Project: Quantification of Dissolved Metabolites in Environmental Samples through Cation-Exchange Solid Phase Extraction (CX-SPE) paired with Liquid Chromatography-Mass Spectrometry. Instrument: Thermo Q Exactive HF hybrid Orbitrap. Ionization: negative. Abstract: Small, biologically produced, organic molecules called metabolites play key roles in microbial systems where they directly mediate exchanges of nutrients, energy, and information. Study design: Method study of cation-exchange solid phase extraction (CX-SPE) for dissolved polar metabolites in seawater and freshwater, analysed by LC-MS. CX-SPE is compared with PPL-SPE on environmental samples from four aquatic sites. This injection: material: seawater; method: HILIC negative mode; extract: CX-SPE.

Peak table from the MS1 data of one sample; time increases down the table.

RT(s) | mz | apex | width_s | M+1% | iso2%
578 | 61.017 | 1.0e5 | 19 | - | -
578 | 283.639 | 8.7e4 | 979 | - | -
578 | 215.997 | 8.2e4 | 19 | - | -
578 | 235.122 | 6.3e4 | 53 | - | -
578 | 227.118 | 6.1e4 | 37 | - | -
578 | 184.109 | 4.3e4 | 16 | - | -
578 | 395.092 | 4.2e4 | 6 | - | -
580 | 125.899 | 7.1e4 | 12 | - | -
580 | 124.001 | 5.2e4 | 16 | - | -
580 | 74.961 | 4.3e4 | 9 | - | -
580 | 221.024 | 6.8e4 | 8 | - | -
580 | 61.005 | 5.1e4 | 10 | - | -
582 | 94.962 | 5.3e4 | 33 | - | -
583 | 158.054 | 4.3e4 | 15 | - | -
584 | 61.996 | 3.2e5 | 36 | - | -
584 | 122.035 | 2.6e5 | 15 | - | -
584 | 90.009 | 1.8e5 | 17 | - | -
584 | 172.062 | 1.6e5 | 13 | - | -
584 | 188.057 | 7.4e4 | 19 | - | -
584 | 191.057 | 6.8e4 | 9 | - | -
584 | 117.045 | 5.1e4 | 20 | - | -
584 | 142.040 | 4.8e4 | 24 | - | -
584 | 94.997 | 4.5e4 | 16 | - | -
585 | 118.014 | 1.6e5 | 11 | - | -
585 | 167.053 | 1.4e5 | 10 | - | -
585 | 174.067 | 7.2e4 | 8 | - | -
585 | 174.078 | 7.1e4 | 12 | - | -
585 | 137.046 | 5.3e4 | 8 | - | -
585 | 162.030 | 5.1e4 | 29 | - | -
586 | 121.954 | 5.7e4 | 10 | - | -
586 | 84.990 | 4.6e4 | 11 | - | -
587 | 119.061 | 8.7e4 | 22 | - | -
588 | 138.981 | 2.0e5 | 9 | - | -
588 | 216.993 | 9.2e4 | 9 | - | -
588 | 169.053 | 6.1e4 | 18 | - | -
588 | 153.030 | 4.5e4 | 69 | - | -
589 | 212.132 | 7.2e4 | 121 | - | -
589 | 537.213 | 4.9e4 | 99 | - | -
589 | 127.025 | 4.3e4 | 13 | - | -
590 | 110.035 | 3.3e5 | 32 | - | -
590 | 122.035 | 3.0e5 | 7 | - | -
590 | 124.051 | 2.7e5 | 32 | - | -
590 | 135.029 | 8.4e4 | 17 | - | -
590 | 76.987 | 5.8e4 | 6 | - | -
590 | 159.030 | 5.6e4 | 29 | - | -
590 | 76.003 | 5.3e4 | 16 | - | -
590 | 233.103 | 5.2e4 | 23 | - | -
590 | 123.067 | 5.1e4 | 10 | - | -
590 | 148.062 | 4.5e4 | 19 | - | -
590 | 108.044 | 4.4e4 | 11 | - | -
590 | 109.051 | 4.1e4 | 13 | - | -
591 | 355.099 | 9.8e4 | 44 | - | -
591 | 165.078 | 8.4e4 | 8 | - | -
591 | 224.094 | 4.4e4 | 73 | - | -
592 | 61.002 | 2.7e5 | 5 | - | -
592 | 89.013 | 8.7e4 | 14 | - | -
592 | 242.105 | 6.9e4 | 6 | - | -
592 | 176.082 | 6.2e4 | 17 | - | -
592 | 237.090 | 5.5e4 | 10 | - | -
592 | 217.072 | 4.5e4 | 12 | - | -
593 | 114.935 | 1.4e5 | 17 | - | -
593 | 115.076 | 1.4e5 | 120 | - | -
593 | 225.090 | 1.3e5 | 6 | - | -
593 | 210.079 | 1.2e5 | 8 | - | -
593 | 167.053 | 9.7e4 | 54 | - | -
593 | 203.093 | 9.7e4 | 27 | - | -
593 | 204.089 | 8.0e4 | 33 | - | -
593 | 241.085 | 6.5e4 | 5 | - | -
593 | 255.100 | 6.1e4 | 8 | - | -
593 | 230.105 | 5.8e4 | 9 | - | -
593 | 149.083 | 5.3e4 | 15 | - | -
593 | 184.001 | 4.8e4 | 12 | - | -
593 | 155.046 | 4.4e4 | 17 | - | -
593 | 94.997 | 4.0e4 | 16 | - | -
594 | 87.019 | 1.8e5 | 12 | - | -
594 | 125.899 | 7.5e4 | 35 | - | -
598 | 78.973 | 5.3e4 | 65 | - | -
598 | 141.030 | 4.3e4 | 44 | - | -
600 | 141.000 | 1.1e5 | 6 | - | -
600 | 340.944 | 4.8e4 | 16 | - | -
600 | 231.088 | 4.6e4 | 8 | - | -
600 | 177.996 | 4.1e4 | 16 | - | -
601 | 79.029 | 5.0e4 | 7 | - | -
602 | 210.008 | 8.2e4 | 11 | - | -
603 | 101.060 | 2.0e5 | 532 | - | -
603 | 177.991 | 1.8e5 | 12 | - | -
603 | 61.027 | 6.2e4 | 12 | - | -
603 | 229.029 | 4.1e4 | 28 | - | -
604 | 114.935 | 1.5e5 | 9 | - | -
604 | 441.101 | 4.2e4 | 8 | - | -
604 | 158.126 | 4.0e4 | 25 | - | -
605 | 118.050 | 9.7e4 | 16 | - | -
605 | 251.995 | 6.8e4 | 11 | - | -
605 | 354.996 | 5.5e4 | 13 | - | -
606 | 173.082 | 2.0e5 | 13 | - | -
606 | 227.114 | 5.4e4 | 11 | - | -
607 | 228.070 | 5.4e4 | 119 | - | -
608 | 122.035 | 2.4e5 | 8 | - | -
608 | 127.050 | 9.2e4 | 23 | - | -
608 | 223.073 | 4.5e4 | 25 | - | -
608 | 172.070 | 4.5e4 | 8 | - | -
608 | 176.046 | 4.2e4 | 12 | - | -
609 | 205.504 | 7.9e4 | 16 | - | -
609 | 184.991 | 5.7e4 | 15 | - | -
609 | 297.154 | 4.1e4 | 39 | - | -
609 | 117.091 | 4.0e4 | 20 | - | -
611 | 153.981 | 4.1e4 | 14 | - | -
612 | 199.007 | 1.4e5 | 15 | - | -
612 | 139.965 | 1.4e5 | 15 | - | -
612 | 216.089 | 1.3e5 | 9 | - | -
612 | 210.004 | 1.1e5 | 8 | - | -
612 | 183.067 | 9.5e4 | 9 | - | -
612 | 158.047 | 8.0e4 | 30 | - | -
612 | 211.074 | 5.7e4 | 43 | - | -
612 | 255.100 | 5.0e4 | 32 | - | -
612 | 149.083 | 4.3e4 | 17 | - | -
612 | 155.035 | 4.3e4 | 41 | - | -
612 | 229.072 | 4.2e4 | 31 | - | -
613 | 166.014 | 8.2e4 | 10 | - | -
613 | 207.030 | 7.2e4 | 9 | - | -
613 | 128.034 | 6.3e4 | 9 | - | -
614 | 114.935 | 1.2e5 | 10 | - | -
614 | 61.005 | 5.3e4 | 13 | - | -
614 | 171.102 | 4.9e4 | 71 | - | -
614 | 147.044 | 4.5e4 | 8 | - | -
614 | 130.027 | 7.6e4 | 14 | - | -
614 | 76.987 | 5.9e4 | 10 | - | -
614 | 76.003 | 4.7e4 | 9 | - | -
614 | 191.035 | 4.4e4 | 7 | - | -
615 | 135.067 | 1.4e5 | 8 | - | -
615 | 205.997 | 1.1e5 | 12 | - | -
615 | 213.010 | 4.9e4 | 13 | - | -
615 | 188.094 | 4.9e4 | 40 | - | -
615 | 240.089 | 4.2e4 | 9 | - | -
616 | 227.116 | 4.7e4 | 11 | - | -
617 | 179.997 | 1.5e5 | 10 | - | -
617 | 127.025 | 6.2e4 | 13 | - | -
617 | 176.057 | 4.3e4 | 24 | - | -
618 | 201.015 | 1.6e5 | 10 | - | -
618 | 88.987 | 4.8e4 | 34 | - | -
619 | 177.981 | 3.1e5 | 11 | - | -
619 | 114.935 | 1.2e5 | 5 | - | -
619 | 97.971 | 7.3e4 | 8 | - | -
619 | 339.121 | 5.0e4 | 13 | - | -
622 | 307.065 | 6.4e4 | 7 | - | -
623 | 114.935 | 1.4e5 | 5 | - | -
623 | 269.942 | 4.6e4 | 8 | - | -
623 | 268.902 | 4.2e4 | 69 | - | -
623 | 170.027 | 4.0e4 | 27 | - | -
624 | 230.105 | 4.8e4 | 40 | - | -
624 | 242.105 | 4.0e4 | 18 | - | -
625 | 122.002 | 6.5e4 | 9 | - | -
625 | 94.962 | 5.2e4 | 41 | - | -
625 | 219.088 | 4.5e4 | 29 | - | -
625 | 245.013 | 4.0e4 | 8 | - | -
626 | 61.017 | 7.1e4 | 14 | - | -
626 | 76.003 | 5.8e4 | 16 | - | -
626 | 94.004 | 5.7e4 | 17 | - | -
626 | 79.029 | 4.4e4 | 18 | - | -
626 | 162.030 | 4.0e4 | 49 | - | -
627 | 241.085 | 4.0e4 | 14 | - | -
629 | 121.029 | 3.0e5 | 45 | - | -
629 | 108.019 | 1.3e5 | 5 | - | -
629 | 89.013 | 9.4e4 | 7 | - | -
629 | 212.017 | 6.1e4 | 26 | - | -
629 | 202.002 | 5.4e4 | 15 | - | -
629 | 227.112 | 5.3e4 | 22 | - | -
629 | 159.030 | 4.7e4 | 51 | - | -
629 | 117.020 | 4.1e4 | 5 | - | -
630 | 226.010 | 6.4e4 | 9 | - | -
630 | 217.072 | 4.7e4 | 50 | - | -
630 | 115.029 | 4.4e4 | 27 | - | -
631 | 119.061 | 7.3e4 | 33 | - | -
631 | 195.030 | 6.3e4 | 10 | - | -
631 | 142.040 | 5.8e4 | 18 | - | -
631 | 78.973 | 4.8e4 | 36 | - | -
632 | 61.006 | 4.1e4 | 12 | - | -
633 | 223.003 | 1.4e5 | 10 | - | -
633 | 61.027 | 6.0e4 | 19 | - | -
634 | 312.012 | 1.3e5 | 185 | - | -
634 | 165.040 | 9.5e4 | 21 | - | -
637 | 138.981 | 2.2e5 | 9 | - | -
637 | 114.935 | 1.3e5 | 14 | - | -
637 | 141.000 | 1.2e5 | 5 | - | -
638 | 153.981 | 8.8e4 | 10 | - | -
639 | 61.001 | 3.0e5 | 5 | - | -
640 | 154.061 | 7.4e4 | 33 | - | -
641 | 125.899 | 6.8e4 | 25 | - | -
641 | 94.962 | 5.2e4 | 53 | - | -
644 | 61.116 | 1.9e5 | 6 | - | -
644 | 377.984 | 7.5e4 | 43 | - | -
645 | 61.996 | 3.0e5 | 8 | - | -
645 | 337.907 | 1.4e5 | 227 | - | -
645 | 138.066 | 1.4e5 | 17 | - | -
645 | 211.276 | 5.4e4 | 28 | - | -
645 | 135.044 | 4.8e4 | 19 | - | -
647 | 167.053 | 7.7e4 | 18 | - | -
647 | 143.071 | 5.9e4 | 45 | - | -
647 | 227.057 | 4.9e4 | 85 | - | -
647 | 227.107 | 4.6e4 | 25 | - | -
647 | 202.997 | 4.5e4 | 14 | - | -
647 | 183.004 | 4.5e4 | 12 | - | -
647 | 179.034 | 4.1e4 | 9 | - | -
652 | 88.039 | 7.6e4 | 14 | - | -
653 | 78.973 | 4.4e4 | 9 | - | -
654 | 143.034 | 1.2e5 | 18 | - | -
655 | 145.061 | 8.6e4 | 19 | - | -
655 | 157.086 | 4.0e4 | 70 | - | -
656 | 227.105 | 6.7e4 | 16 | - | -
657 | 80.011 | 2.8e5 | 335 | - | -
657 | 205.072 | 1.7e5 | 9 | - | -
657 | 139.965 | 8.9e4 | 6 | - | -
657 | 228.070 | 5.2e4 | 41 | - | -
657 | 230.105 | 5.0e4 | 12 | - | -
657 | 117.045 | 4.8e4 | 21 | - | -
657 | 199.062 | 4.7e4 | 51 | - | -
657 | 237.090 | 4.7e4 | 13 | - | -
658 | 141.000 | 1.4e5 | 78 | - | -
658 | 61.027 | 8.7e4 | 17 | - | -
658 | 212.018 | 7.6e4 | 31 | - | -
658 | 122.024 | 4.2e4 | 9 | - | -
658 | 61.010 | 4.0e4 | 10 | - | -
659 | 111.019 | 1.2e5 | 9 | - | -
659 | 313.932 | 8.7e4 | 26 | - | -
659 | 107.037 | 4.6e4 | 13 | - | -
660 | 61.996 | 3.3e5 | 6 | - | -
660 | 122.035 | 2.8e5 | 28 | - | -
660 | 66.009 | 2.8e5 | 5 | - | -
660 | 107.024 | 2.6e5 | 9 | - | -
660 | 124.051 | 2.5e5 | 15 | - | -
660 | 99.019 | 2.2e5 | 58 | - | -
660 | 65.997 | 2.1e5 | 6 | - | -
660 | 93.008 | 2.0e5 | 8 | - | -
660 | 90.009 | 1.8e5 | 9 | - | -
660 | 108.019 | 1.7e5 | 8 | - | -
660 | 76.003 | 1.2e5 | 3 | - | -
660 | 116.024 | 1.1e5 | 11 | - | -
660 | 69.008 | 1.1e5 | 5 | - | -
660 | 138.030 | 8.6e4 | 9 | - | -
660 | 89.013 | 8.6e4 | 11 | - | -
660 | 94.004 | 8.1e4 | 7 | - | -
660 | 139.050 | 7.2e4 | 10 | - | -
660 | 76.987 | 6.8e4 | 5 | - | -
660 | 155.035 | 6.1e4 | 7 | - | -
660 | 79.029 | 5.9e4 | 7 | - | -
660 | 200.057 | 5.5e4 | 11 | - | -
660 | 242.105 | 5.2e4 | 9 | - | -
660 | 255.100 | 4.6e4 | 14 | - | -
660 | 115.014 | 4.5e4 | 12 | - | -
660 | 94.040 | 4.2e4 | 6 | - | -
660 | 226.073 | 4.0e4 | 7 | - | -
661 | 95.024 | 2.5e5 | 26 | - | -
661 | 138.066 | 1.7e5 | 8 | - | -
661 | 125.035 | 1.3e5 | 12 | - | -
661 | 84.019 | 7.8e4 | 7 | - | -
662 | 104.024 | 7.1e4 | 7 | - | -
662 | 189.981 | 4.7e4 | 9 | - | -
662 | 137.046 | 4.1e4 | 7 | - | -
663 | 207.992 | 2.9e5 | 10 | - | -
663 | 114.935 | 1.1e5 | 11 | - | -
663 | 151.985 | 8.8e4 | 11 | - | -
663 | 184.991 | 6.7e4 | 12 | - | -
664 | 114.004 | 2.6e5 | 10 | - | -
664 | 91.021 | 1.1e5 | 267 | - | -
664 | 184.020 | 1.0e5 | 9 | - | -
664 | 61.004 | 6.0e4 | 8 | - | -
665 | 61.017 | 9.4e4 | 17 | - | -
665 | 267.073 | 6.0e4 | 39 | - | -
666 | 174.962 | 1.1e5 | 30 | - | -
666 | 191.989 | 5.0e4 | 18 | - | -
667 | 94.962 | 5.3e4 | 30 | - | -
669 | 138.019 | 1.9e5 | 92 | - | -
669 | 203.489 | 8.4e4 | 16 | - | -
670 | 114.935 | 1.3e5 | 5 | - | -
670 | 191.493 | 1.0e5 | 12 | - | -
670 | 227.100 | 5.1e4 | 21 | - | -
671 | 61.027 | 7.7e4 | 17 | - | -
671 | 167.053 | 5.7e4 | 86 | - | -
671 | 78.973 | 4.6e4 | 83 | - | -
672 | 139.965 | 1.6e5 | 4 | - | -
672 | 199.007 | 1.5e5 | 6 | - | -
672 | 310.903 | 1.4e5 | 69 | - | -
672 | 292.892 | 1.3e5 | 106 | - | -
672 | 115.039 | 1.1e5 | 364 | - | -
672 | 154.062 | 7.9e4 | 6 | - | -
672 | 82.960 | 4.6e4 | 22 | - | -
672 | 370.870 | 4.3e4 | 5 | - | -
672 | 195.906 | 4.0e4 | 6 | - | -
673 | 183.008 | 1.9e5 | 8 | - | -
673 | 94.029 | 1.4e5 | 116 | - | -
673 | 122.975 | 1.2e5 | 9 | - | -
673 | 268.902 | 4.0e4 | 17 | - | -
673 | 61.002 | 2.3e5 | 3 | - | -
673 | 136.936 | 6.4e4 | 83 | - | -
674 | 77.969 | 2.5e5 | 610 | - | -
674 | 176.082 | 4.6e4 | 21 | - | -
675 | 195.008 | 6.8e4 | 8 | - | -
676 | 114.935 | 1.2e5 | 11 | - | -
676 | 197.999 | 5.5e4 | 19 | - | -
676 | 227.105 | 5.3e4 | 8 | - | -
677 | 96.984 | 2.4e5 | 476 | - | -
677 | 156.944 | 1.5e5 | 136 | - | -
677 | 172.062 | 1.4e5 | 11 | - | -
677 | 134.972 | 6.6e4 | 12 | - | -
677 | 237.090 | 6.2e4 | 23 | - | -
677 | 94.996 | 5.8e4 | 285 | - | -
677 | 148.062 | 4.7e4 | 8 | - | -
677 | 241.085 | 4.5e4 | 12 | - | -
677 | 137.046 | 4.1e4 | 12 | - | -
677 | 199.074 | 4.1e4 | 8 | - | -
677 | 95.060 | 4.0e4 | 39 | - | -
678 | 61.996 | 3.2e5 | 10 | - | -
678 | 233.924 | 1.4e5 | 167 | - | -
678 | 157.061 | 4.9e4 | 11 | - | -
678 | 339.201 | 4.5e4 | 66 | - | -
679 | 145.985 | 6.2e4 | 7 | - | -
679 | 170.046 | 4.5e4 | 44 | - | -
680 | 125.899 | 9.5e4 | 13 | - | -
680 | 61.027 | 7.0e4 | 20 | - | -
680 | 196.054 | 5.4e4 | 58 | - | -
680 | 211.007 | 4.8e4 | 9 | - | -
681 | 155.946 | 2.6e5 | 180 | 13 | -
681 | 61.036 | 5.5e4 | 13 | - | -
681 | 350.045 | 5.4e4 | 21 | - | -
682 | 373.024 | 1.4e5 | 16 | - | -
682 | 94.963 | 4.6e4 | 10 | - | -
683 | 115.029 | 4.8e4 | 10 | - | -
684 | 257.013 | 1.4e5 | 10 | - | -
684 | 128.002 | 6.2e4 | 7 | - | -
684 | 151.051 | 4.0e4 | 43 | - | -
686 | 114.935 | 1.1e5 | 10 | - | -
686 | 125.899 | 7.8e4 | 11 | - | -
686 | 227.105 | 4.5e4 | 9 | - | -
687 | 225.030 | 9.0e4 | 11 | - | -
687 | 212.132 | 6.8e4 | 50 | - | -
688 | 61.116 | 1.8e5 | 11 | - | -
688 | 339.905 | 6.9e4 | 7 | - | -
688 | 395.006 | 5.1e4 | 15 | - | -
689 | 119.024 | 1.1e5 | 8 | - | -
689 | 160.051 | 1.1e5 | 8 | - | -
689 | 191.056 | 1.1e5 | 40 | - | -
689 | 129.055 | 7.7e4 | 55 | - | -
689 | 212.017 | 6.5e4 | 15 | - | -
689 | 245.013 | 6.5e4 | 7 | - | -
689 | 61.017 | 6.3e4 | 10 | - | -
689 | 178.062 | 5.6e4 | 6 | - | -
689 | 122.071 | 5.3e4 | 16 | - | -
689 | 203.056 | 5.1e4 | 108 | - | -
689 | 211.074 | 4.8e4 | 23 | - | -
689 | 230.105 | 4.3e4 | 6 | - | -
689 | 199.062 | 4.3e4 | 28 | - | -
689 | 255.100 | 4.2e4 | 24 | - | -
690 | 61.001 | 2.8e5 | 8 | - | -
690 | 90.009 | 1.9e5 | 9 | - | -
690 | 353.046 | 4.6e4 | 17 | - | -
690 | 176.057 | 4.1e4 | 28 | - | -
691 | 116.024 | 1.1e5 | 12 | - | -
691 | 158.047 | 6.2e4 | 10 | - | -
692 | 66.009 | 2.8e5 | 6 | - | -
692 | 107.024 | 2.6e5 | 13 | - | -
692 | 162.067 | 2.3e5 | 12 | - | -
692 | 108.019 | 2.3e5 | 7 | - | -
692 | 149.046 | 1.9e5 | 9 | - | -
692 | 177.078 | 1.9e5 | 13 | - | -
692 | 144.056 | 1.7e5 | 12 | - | -
692 | 121.040 | 1.7e5 | 14 | - | -
692 | 173.045 | 1.7e5 | 41 | - | -
692 | 202.073 | 1.5e5 | 9 | - | -
692 | 184.062 | 1.1e5 | 7 | - | -
692 | 89.013 | 9.2e4 | 8 | - | -
692 | 76.003 | 9.2e4 | 7 | - | -
692 | 191.094 | 7.8e4 | 11 | - | -
692 | 115.029 | 7.4e4 | 4 | - | -
692 | 69.008 | 7.1e4 | 27 | - | -
692 | 76.987 | 7.1e4 | 22 | - | -
692 | 179.057 | 6.1e4 | 24 | - | -
692 | 79.029 | 6.0e4 | 17 | - | -
692 | 169.052 | 5.6e4 | 35 | - | -
692 | 92.032 | 5.4e4 | 14 | - | -
692 | 155.036 | 4.9e4 | 10 | - | -
692 | 159.030 | 4.8e4 | 49 | - | -
692 | 137.046 | 4.7e4 | 7 | - | -
692 | 126.030 | 4.7e4 | 18 | - | -
692 | 241.085 | 4.6e4 | 5 | - | -
692 | 148.062 | 4.5e4 | 22 | - | -
692 | 199.073 | 4.1e4 | 13 | - | -
693 | 205.504 | 4.2e4 | 17 | - | -
694 | 114.935 | 9.4e4 | 4 | - | -
695 | 104.034 | 9.1e4 | 32 | - | -
695 | 191.507 | 6.0e4 | 17 | - | -
695 | 139.032 | 5.9e4 | 19 | - | -
698 | 61.004 | 6.0e4 | 16 | - | -
698 | 61.027 | 5.7e4 | 20 | - | -
698 | 227.097 | 4.3e4 | 25 | - | -
699 | 114.935 | 1.1e5 | 5 | - | -
700 | 84.027 | 5.1e4 | 68 | - | -
700 | 188.094 | 4.8e4 | 42 | - | -
701 | 114.935 | 1.1e5 | 10 | - | -
701 | 227.105 | 5.3e4 | 9 | - | -
701 | 348.870 | 5.0e4 | 40 | - | -
